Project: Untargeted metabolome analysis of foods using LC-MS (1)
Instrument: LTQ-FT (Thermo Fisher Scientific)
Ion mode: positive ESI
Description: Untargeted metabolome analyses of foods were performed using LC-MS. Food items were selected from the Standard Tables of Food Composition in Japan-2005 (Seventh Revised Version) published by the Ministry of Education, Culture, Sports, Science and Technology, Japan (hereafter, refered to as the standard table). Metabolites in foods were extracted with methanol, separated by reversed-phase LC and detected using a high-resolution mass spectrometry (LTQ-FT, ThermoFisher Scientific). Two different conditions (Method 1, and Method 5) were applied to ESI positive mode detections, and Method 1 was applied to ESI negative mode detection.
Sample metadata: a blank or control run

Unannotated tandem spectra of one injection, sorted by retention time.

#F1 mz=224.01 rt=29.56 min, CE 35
136.99, 4 | 144.56, 4 | 179.97, 6 | 183.04, 62 | 200.62, 9
207.00, 100 | 208.08, 4

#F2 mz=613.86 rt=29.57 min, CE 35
446.00, 11 | 564.86, 100

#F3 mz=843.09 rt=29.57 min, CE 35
585.70, 100

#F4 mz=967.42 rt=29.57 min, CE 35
823.55, 100 | 894.78, 52 | 923.15, 16

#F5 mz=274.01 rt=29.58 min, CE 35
139.18, 100 | 213.38, 74 | 216.06, 37 | 231.12, 25

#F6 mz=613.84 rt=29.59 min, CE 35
319.24, 23 | 510.64, 11 | 590.14, 100 | 595.93, 74

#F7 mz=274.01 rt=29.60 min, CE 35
139.50, 40 | 177.03, 31 | 203.17, 100 | 238.06, 49 | 265.07, 86

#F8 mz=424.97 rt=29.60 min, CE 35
213.34, 60 | 379.22, 48 | 380.88, 88 | 383.84, 100

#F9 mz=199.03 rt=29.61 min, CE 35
68.78, 8 | 71.69, 6 | 78.93, 13 | 81.03, 25 | 82.03, 5
83.01, 38 | 85.95, 28 | 92.91, 18 | 94.95, 20 | 97.06, 29
97.98, 16 | 100.07, 15 | 107.00, 15 | 110.90, 18 | 112.31, 6
113.13, 6 | 114.16, 13 | 121.09, 15 | 121.94, 4 | 125.15, 10
128.25, 9 | 129.09, 9 | 136.10, 11 | 139.05, 10 | 157.92, 100
163.16, 33 | 164.11, 6 | 181.02, 76

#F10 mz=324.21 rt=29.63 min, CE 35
268.16, 100

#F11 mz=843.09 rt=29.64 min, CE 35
355.51, 99 | 517.11, 100

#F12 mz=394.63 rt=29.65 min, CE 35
152.10, 16 | 251.80, 22 | 264.03, 51 | 339.46, 27 | 349.36, 29
353.67, 54 | 358.23, 100 | 368.07, 44 | 373.77, 16 | 376.89, 74
377.51, 26 | 394.84, 24

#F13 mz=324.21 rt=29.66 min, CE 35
268.23, 100

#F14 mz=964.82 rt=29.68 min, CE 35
613.77, 37 | 803.75, 21 | 884.75, 31 | 923.49, 79 | 940.97, 100
947.24, 37

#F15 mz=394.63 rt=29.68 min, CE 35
158.09, 18 | 208.84, 16 | 281.18, 73 | 350.59, 33 | 352.94, 91
372.31, 38 | 376.30, 100 | 377.24, 97

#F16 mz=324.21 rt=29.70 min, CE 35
268.13, 100

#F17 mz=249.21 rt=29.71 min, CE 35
101.13, 15 | 104.20, 12 | 114.57, 59 | 117.03, 66 | 146.88, 13
158.54, 13 | 172.63, 100 | 173.33, 27 | 175.06, 63

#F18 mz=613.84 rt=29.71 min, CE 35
492.98, 100

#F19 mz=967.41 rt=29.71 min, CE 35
895.20, 100

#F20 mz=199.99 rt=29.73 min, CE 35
143.29, 4 | 158.94, 100 | 164.25, 4

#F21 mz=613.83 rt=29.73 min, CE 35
578.73, 100

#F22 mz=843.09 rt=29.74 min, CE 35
223.86, 93 | 616.50, 52 | 799.43, 71 | 802.88, 72 | 806.85, 12
814.56, 100 | 825.44, 10

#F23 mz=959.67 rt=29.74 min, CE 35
571.80, 41 | 878.09, 100

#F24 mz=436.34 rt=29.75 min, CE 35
182.69, 5 | 293.05, 7 | 391.05, 3 | 392.04, 100 | 392.73, 19
419.16, 4

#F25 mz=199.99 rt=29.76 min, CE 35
97.90, 7 | 158.99, 100 | 180.88, 5 | 181.93, 9

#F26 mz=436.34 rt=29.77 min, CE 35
165.02, 4 | 390.73, 100 | 391.36, 52

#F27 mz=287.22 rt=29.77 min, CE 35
170.93, 100 | 203.18, 62 | 205.16, 38 | 214.93, 53 | 258.91, 67
269.73, 87

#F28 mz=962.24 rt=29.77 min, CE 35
871.34, 56 | 891.40, 55 | 914.58, 100

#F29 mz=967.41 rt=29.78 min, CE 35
859.75, 67 | 896.65, 100

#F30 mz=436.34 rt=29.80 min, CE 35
148.69, 3 | 391.03, 100
